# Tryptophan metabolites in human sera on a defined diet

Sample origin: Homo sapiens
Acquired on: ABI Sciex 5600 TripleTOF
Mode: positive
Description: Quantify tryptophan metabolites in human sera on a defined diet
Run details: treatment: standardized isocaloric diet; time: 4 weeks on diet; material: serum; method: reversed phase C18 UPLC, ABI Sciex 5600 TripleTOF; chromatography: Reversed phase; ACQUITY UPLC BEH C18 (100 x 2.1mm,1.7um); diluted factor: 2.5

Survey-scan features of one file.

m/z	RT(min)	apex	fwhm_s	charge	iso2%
371.148	3.72	3.9e2	28	-	-
149.038	3.72	3.8e2	51	-	-
391.334	3.72	3.5e2	39	-	-
383.342	3.72	3.0e2	11	1	-
107.059	3.72	2.9e2	9	-	-
235.196	3.72	2.8e2	14	-	-
137.074	3.72	2.8e2	23	-	-
225.284	3.72	2.7e2	21	-	-
239.267	3.72	2.2e2	16	-	-
355.114	3.72	2.0e2	18	-	-
140.002	3.72	1.8e2	18	-	-
465.505	3.72	1.7e2	44	-	-
84.051	3.72	1.6e2	44	-	-
147.058	3.72	1.6e2	14	-	-
110.020	3.72	1.5e2	30	-	-
186.132	3.72	1.4e2	21	-	-
113.143	3.72	1.3e2	14	-	-
143.094	3.72	1.2e2	23	-	-
143.048	3.72	1.2e2	39	-	-
156.088	3.72	1.1e2	34	-	-
118.948	3.72	1.1e2	85	-	-
282.151	3.72	1.1e2	25	-	-
141.178	3.72	9.9e1	25	-	-
102.064	3.72	9.6e1	14	-	-
161.115	3.72	8.4e1	37	-	-
127.161	3.72	7.6e1	14	-	-
111.128	3.72	7.5e1	14	-	-
138.001	3.72	7.4e1	23	-	-
191.128	3.72	6.6e1	37	-	-
223.133	3.76	4.1e2	14	-	-
129.082	3.76	3.6e2	16	-	-
165.073	3.76	3.3e2	9	-	-
182.102	3.76	2.9e2	11	-	-
132.115	3.76	2.5e2	18	-	-
99.052	3.76	1.3e2	41	-	-
115.097	3.76	1.1e2	23	-	-
293.881	3.76	9.9e1	46	-	-
197.148	3.76	9.0e1	16	-	-
74.065	3.76	8.3e1	92	-	-
241.183	3.76	8.2e1	18	-	-
220.137	3.80	3.6e2	46	-	-
121.076	3.80	2.9e2	14	-	-
220.207	3.80	2.4e2	11	-	-
258.130	3.80	2.2e2	32	-	-
464.500	3.80	2.0e2	9	-	-
212.999	3.80	2.0e2	18	-	-
200.097	3.80	1.9e2	23	-	-
197.937	3.80	1.7e2	39	-	-
270.922	3.80	1.6e2	23	-	-
123.127	3.80	1.6e2	21	-	-
171.016	3.80	1.5e2	25	-	-
253.209	3.80	1.4e2	34	-	-
170.135	3.80	1.4e2	28	-	-
187.080	3.80	1.4e2	21	-	-
100.941	3.80	1.4e2	16	-	-
134.083	3.80	1.3e2	7	-	-
154.103	3.80	1.3e2	18	-	-
133.116	3.80	1.3e2	32	-	-
281.085	3.80	1.1e2	30	-	-
168.121	3.80	1.1e2	12	-	-
135.094	3.84	3.5e2	9	-	-
177.967	3.84	2.8e2	21	-	-
153.106	3.84	2.8e2	7	-	-
177.110	3.84	2.7e2	16	-	-
139.101	3.84	1.9e2	14	-	-
183.120	3.84	1.7e2	16	-	-
288.936	3.84	1.4e2	32	-	-
93.078	3.84	1.0e2	14	-	-
473.238	3.87	6.1e2	14	-	-
136.935	3.87	1.9e2	21	-	-
268.997	3.87	1.5e2	32	-	-
161.987	3.87	1.5e2	18	-	-
189.029	3.87	1.2e2	25	-	-
270.310	3.87	1.2e2	57	-	-
122.072	3.87	9.2e1	7	-	-
82.020	3.87	8.1e1	41	-	-
143.123	3.87	7.8e1	16	-	-
199.192	3.87	7.5e1	32	-	-
151.127	3.87	7.3e1	32	-	-
224.095	3.87	7.1e1	55	-	-
231.147	3.91	4.6e2	9	-	-
155.086	3.91	3.7e2	14	-	-
322.909	3.91	8.4e1	12	-	-
121.112	3.91	6.5e1	83	-	-
189.095	3.95	9.9e2	9	-	-
146.076	3.95	5.9e2	14	-	-
170.099	3.95	1.7e2	11	-	-
165.109	3.95	1.5e2	25	-	-
211.132	3.95	1.3e2	14	-	-
243.913	3.99	1.0e2	11	-	-
179.090	3.99	7.5e1	37	-	-
262.890	4.03	1.3e2	14	-	-
223.090	4.03	1.1e2	25	-	-
163.957	4.03	1.0e2	32	-	-
245.130	4.03	8.6e1	18	-	-
160.113	4.07	1.1e2	44	-	-
187.116	4.10	6.5e2	7	-	-
95.093	4.10	4.7e2	18	-	-
105.080	4.10	2.5e2	14	-	-
138.070	4.10	1.8e2	16	-	-
133.078	4.10	1.6e2	14	-	-
81.076	4.10	1.4e2	21	-	-
203.126	4.10	1.2e2	9	-	-
133.042	4.10	1.1e2	9	-	-
158.170	4.10	9.8e1	37	-	-
125.074	4.10	9.2e1	18	-	-
155.086	4.14	5.4e2	14	-	-
137.073	4.14	4.3e2	9	-	-
87.050	4.14	3.4e2	16	-	-
109.075	4.14	2.2e2	12	-	-
115.049	4.14	2.1e2	9	-	-
210.134	4.14	8.3e1	14	-	-
148.107	4.18	1.3e2	11	-	-
322.913	4.18	1.2e2	23	-	-
131.130	4.18	1.0e2	85	-	-
209.965	4.18	9.6e1	23	-	-
238.971	4.18	9.2e1	18	-	-
95.057	4.18	9.1e1	14	-	-
273.927	4.18	8.8e1	16	-	-
170.135	4.18	8.7e1	25	-	-
241.914	4.18	8.3e1	16	-	-
149.074	4.18	7.3e1	14	-	-
84.088	4.18	7.0e1	16	-	-
130.021	4.18	6.8e1	18	-	-
141.106	4.22	3.1e2	18	-	-
79.060	4.22	9.9e1	18	-	-
358.250	4.26	2.6e2	18	-	-
110.018	4.26	1.4e2	41	-	-
303.920	4.26	1.3e2	147	-	-
171.017	4.26	1.3e2	21	-	-
392.339	4.26	1.2e2	21	-	-
236.199	4.26	1.1e2	23	-	-
139.053	4.26	9.3e1	67	-	-
187.979	4.26	9.2e1	18	-	-
91.513	4.26	8.7e1	18	-	-
135.130	4.26	8.4e1	23	-	-
367.347	4.26	8.3e1	18	-	-
186.135	4.26	8.2e1	18	-	-
282.315	4.26	8.1e1	14	-	-
160.978	4.26	7.7e1	21	-	-
352.356	4.30	9.7e2	30	-	-
305.194	4.30	7.6e2	7	-	-
153.107	4.30	6.1e2	9	-	-
328.275	4.30	3.2e2	7	-	-
135.094	4.30	1.9e2	16	-	-
101.069	4.30	8.9e1	18	-	-
138.105	4.33	6.7e2	9	-	-
174.131	4.33	3.7e2	14	-	-
111.091	4.33	3.6e2	7	-	-
241.280	4.33	3.6e2	28	-	-
149.107	4.33	2.8e2	76	-	-
227.964	4.33	2.1e2	9	-	-
122.976	4.33	2.0e2	14	-	-
221.140	4.33	1.9e2	12	-	-
217.883	4.33	1.8e2	23	-	-
309.880	4.33	1.7e2	16	-	-
116.982	4.33	1.7e2	14	-	-
157.100	4.33	1.5e2	30	-	-
181.117	4.33	1.5e2	11	-	-
162.014	4.33	1.3e2	34	-	-
175.134	4.33	9.8e1	25	-	-
245.886	4.33	9.8e1	28	-	-
99.089	4.33	8.4e1	21	-	-
73.950	4.37	1.8e2	117	-	-
175.996	4.37	1.7e2	23	-	-
212.904	4.37	8.5e1	21	-	-
161.988	4.37	7.3e1	18	-	-
160.150	4.41	9.3e2	16	-	-
353.359	4.41	8.5e2	9	-	-
97.975	4.41	8.2e2	23	-	-
128.964	4.41	7.7e2	16	-	-
113.973	4.41	7.5e2	76	-	-
100.965	4.41	5.6e2	16	-	-
99.977	4.41	5.5e2	25	-	-
208.967	4.41	5.2e2	44	-	-
391.334	4.41	5.0e2	18	-	-
156.982	4.41	5.0e2	18	-	-
201.030	4.41	4.2e2	11	-	-
205.110	4.41	4.0e2	21	-	-
126.066	4.41	3.7e2	9	-	-
371.146	4.41	3.5e2	9	-	-
172.011	4.41	3.1e2	11	-	-
161.030	4.41	3.0e2	16	-	-
101.973	4.41	2.6e2	23	-	-
258.128	4.41	2.6e2	23	-	-
107.959	4.41	2.6e2	21	-	-
155.097	4.41	2.4e2	28	-	-
128.079	4.41	2.3e2	16	-	-
120.090	4.41	2.3e2	11	-	-
255.260	4.41	2.2e2	14	-	-
355.119	4.41	2.1e2	21	-	-
271.297	4.41	1.9e2	32	-	-
124.050	4.41	1.9e2	9	-	-
96.053	4.41	1.8e2	28	-	-
152.085	4.41	1.8e2	11	-	-
182.982	4.41	1.8e2	18	-	-
351.349	4.41	1.5e2	16	-	-
197.936	4.41	1.5e2	23	-	-
152.126	4.41	1.5e2	21	-	-
104.018	4.41	1.4e2	16	-	-
113.117	4.41	1.3e2	23	-	-
111.973	4.41	1.1e2	53	-	-
143.095	4.41	1.0e2	48	-	-
122.070	4.41	9.6e1	9	-	-
184.981	4.41	9.0e1	39	-	-
131.964	4.41	7.6e1	48	-	-
150.092	4.41	7.3e1	25	-	-
178.141	4.41	7.1e1	34	-	-
195.934	4.45	1.0e3	25	-	-
200.152	4.45	1.3e2	25	-	-
185.005	4.49	9.4e1	30	-	-
125.108	4.53	5.4e2	14	-	-
275.178	4.53	4.3e2	14	-	-
127.976	4.53	8.5e1	30	-	-
160.079	4.53	7.0e1	16	-	-
170.098	4.56	1.2e2	9	-	-
180.120	4.60	3.1e2	14	-	-
137.110	4.60	2.9e2	18	-	-
119.097	4.60	1.3e2	46	-	-
198.134	4.60	7.9e1	18	-	-
128.982	4.64	2.6e2	37	-	-
169.104	4.64	2.5e2	11	-	-
171.015	4.64	2.2e2	18	-	-
101.949	4.64	2.0e2	14	-	-
109.111	4.64	1.7e2	14	-	-
153.143	4.64	1.6e2	14	-	-
171.166	4.64	1.3e2	21	-	-
125.074	4.64	1.2e2	60	-	-
127.092	4.64	1.1e2	28	-	-
112.086	4.64	8.5e1	41	-	-
246.892	4.64	8.3e1	32	-	-
91.512	4.64	8.2e1	23	-	-
157.115	4.64	7.4e1	18	-	-
102.963	4.64	6.9e1	87	-	-
144.117	4.68	1.2e3	7	-	-
171.119	4.68	1.2e3	9	-	-
153.106	4.68	1.2e3	7	-	-
213.136	4.68	9.1e2	9	1	-
177.109	4.68	5.6e2	11	-	-
219.200	4.68	3.1e2	44	-	-
107.095	4.68	2.5e2	9	-	-
135.093	4.68	1.4e2	18	-	-
209.103	4.68	1.3e2	39	-	-
61.011	4.68	1.2e2	83	-	-
156.118	4.68	8.5e1	14	-	-
114.064	4.68	7.2e1	30	-	-
79.060	4.68	7.0e1	21	-	-
102.022	4.68	6.8e1	21	-	-
79.006	4.68	6.7e1	32	-	-
145.944	4.72	9.1e2	133	-	-
335.170	4.72	6.5e2	9	1	-
236.966	4.72	6.2e2	14	-	-
126.976	4.72	6.0e2	143	-	-
391.334	4.72	3.6e2	14	1	-
154.984	4.72	3.2e2	14	-	-
167.933	4.72	2.8e2	9	-	-
243.913	4.72	2.8e2	14	-	-
313.187	4.72	2.6e2	14	-	-
110.070	4.72	2.3e2	16	-	-
241.280	4.72	2.2e2	48	-	-
196.117	4.72	2.2e2	18	-	-
293.890	4.72	2.0e2	18	-	-
331.249	4.72	2.0e2	11	-	-
241.910	4.72	1.9e2	21	-	-
209.964	4.72	1.9e2	7	-	-
255.263	4.72	1.8e2	7	-	-
143.948	4.72	1.7e2	11	-	-
129.982	4.72	1.7e2	25	-	-
170.100	4.72	1.7e2	18	-	-
147.128	4.72	1.6e2	32	-	-
218.953	4.72	1.5e2	21	-	-
223.122	4.72	1.3e2	23	-	-
167.124	4.72	1.3e2	25	-	-
115.086	4.72	1.2e2	18	-	-
157.100	4.72	1.1e2	23	-	-
97.074	4.72	1.1e2	18	-	-
104.079	4.72	1.1e2	18	-	-
116.080	4.72	9.7e1	16	-	-
87.051	4.72	9.0e1	14	-	-
116.938	4.72	8.9e1	55	-	-
125.070	4.72	7.5e1	14	-	-
105.963	4.72	7.3e1	25	-	-
300.179	4.72	6.7e1	14	-	-
85.035	4.76	1.8e2	14	-	-
77.044	4.76	1.0e2	14	-	-
85.001	4.76	8.2e1	69	-	-
218.132	4.79	5.2e2	16	-	-
180.085	4.79	4.4e2	7	-	-
288.064	4.79	4.3e2	11	-	-
141.105	4.79	4.1e2	25	-	-
168.119	4.79	3.8e2	7	-	-
115.949	4.79	1.6e2	18	-	-
209.140	4.79	1.6e2	18	-	-
132.976	4.79	1.6e2	11	-	-
145.120	4.79	1.2e2	14	-	-
88.046	4.83	5.9e2	9	-	-
245.165	4.83	4.8e2	16	-	-
155.086	4.83	7.1e1	28	-	-
197.103	4.91	1.0e2	21	-	-
208.121	4.91	7.0e1	30	-	-
391.334	4.95	3.8e2	9	-	-
335.167	4.95	3.7e2	11	-	-
353.361	4.95	3.7e2	14	-	-
190.955	4.95	3.6e2	16	-	-
358.246	4.95	2.8e2	11	-	-
205.111	4.95	2.7e2	9	-	-
161.029	4.95	2.7e2	9	-	-
258.917	4.95	2.3e2	9	-	-
187.079	4.95	2.0e2	30	-	-
187.981	4.95	1.7e2	23	-	-
305.196	4.95	1.6e2	30	-	-
262.889	4.95	1.4e2	57	-	-
132.015	4.95	1.4e2	25	-	-
210.109	4.95	1.4e2	9	-	-
225.985	4.95	1.4e2	87	-	-
223.933	4.95	1.2e2	30	-	-
155.018	4.95	1.2e2	11	-	-
191.956	4.95	1.2e2	80	-	-
158.097	4.95	1.2e2	87	-	-
197.152	4.95	1.2e2	21	-	-
121.077	4.95	1.2e2	23	-	-
163.129	4.95	1.1e2	30	-	-
115.097	4.95	1.1e2	41	-	-
217.886	4.95	1.1e2	41	-	-
146.947	4.95	1.1e2	80	-	-
111.126	4.95	1.1e2	23	-	-
221.141	4.95	1.1e2	28	-	-
133.042	4.95	1.0e2	41	-	-
119.968	4.95	1.0e2	25	-	-
139.977	4.95	1.0e2	7	-	-
154.102	4.95	9.8e1	9	-	-
129.964	4.95	9.4e1	7	-	-
82.020	4.95	7.1e1	92	-	-
237.966	4.95	6.9e1	14	-	-
213.949	4.95	6.6e1	23	-	-
75.049	4.95	6.5e1	46	-	-
169.104	4.99	1.1e3	9	-	-
151.091	4.99	7.2e2	11	-	-
123.092	4.99	6.7e2	7	-	-
259.150	4.99	1.3e2	16	-	-
125.977	4.99	1.0e2	60	-	-
355.114	4.99	9.2e1	16	-	-
224.094	4.99	6.5e1	11	-	-
139.090	5.02	1.2e2	23	-	-
212.905	5.02	8.0e1	23	-	-
319.212	5.06	4.4e2	18	-	-
279.199	5.06	1.8e2	16	-	-
101.069	5.06	1.7e2	18	-	-
184.118	5.06	1.0e2	16	-	-
352.359	5.10	6.5e2	28	-	-
129.067	5.10	3.5e2	9	-	-
111.054	5.10	2.4e2	16	-	-
137.076	5.10	1.8e2	55	-	-
156.118	5.10	1.7e2	9	-	-
128.082	5.10	1.3e2	48	-	-
218.894	5.10	1.0e2	16	-	-
225.935	5.10	9.7e1	23	-	-
185.008	5.10	9.5e1	18	-	-
151.938	5.10	8.0e1	12	-	-
158.171	5.10	7.1e1	60	-	-
327.244	5.14	4.9e2	7	-	-
160.112	5.14	2.2e2	11	-	-
142.101	5.14	2.0e2	12	-	-
372.150	5.14	1.1e2	14	-	-
223.121	5.14	8.9e1	28	-	-
135.130	5.14	6.9e1	23	-	-
215.150	5.18	7.1e2	12	1	-
194.097	5.18	6.8e2	7	-	-
165.108	5.18	1.5e2	28	-	-
209.963	5.18	1.5e2	34	-	-
270.312	5.18	1.4e2	9	-	-
196.933	5.18	1.1e2	32	-	-
118.949	5.18	1.0e2	53	-	-
202.130	5.18	8.7e1	28	-	-
211.119	5.18	8.0e1	18	-	-
300.183	5.18	7.6e1	23	-	-
190.072	5.22	3.9e2	7	-	-
235.125	5.22	1.4e2	37	-	-
165.079	5.22	9.1e1	23	-	-
327.120	5.22	8.3e1	44	-	-
225.138	5.25	2.1e2	55	-	-
183.121	5.29	5.4e2	18	-	-
137.110	5.29	1.7e2	9	-	-
239.117	5.33	1.8e2	16	-	-
138.993	5.33	1.7e2	9	-	-
133.942	5.33	1.3e2	34	-	-
138.001	5.33	1.3e2	28	-	-
143.121	5.33	7.6e1	28	-	-
148.949	5.33	7.4e1	14	-	-
114.066	5.33	7.4e1	11	-	-
155.987	5.33	7.2e1	18	-	-
312.277	5.37	1.4e2	14	-	-
99.957	5.37	1.2e2	30	-	-
271.298	5.37	7.3e1	21	-	-
68.998	5.37	6.4e1	48	-	-
114.101	5.41	1.2e3	11	-	-
258.049	5.41	1.2e3	16	-	-
141.106	5.41	8.2e2	14	-	-
151.091	5.41	6.7e2	9	-	-
95.093	5.41	5.4e2	11	-	-
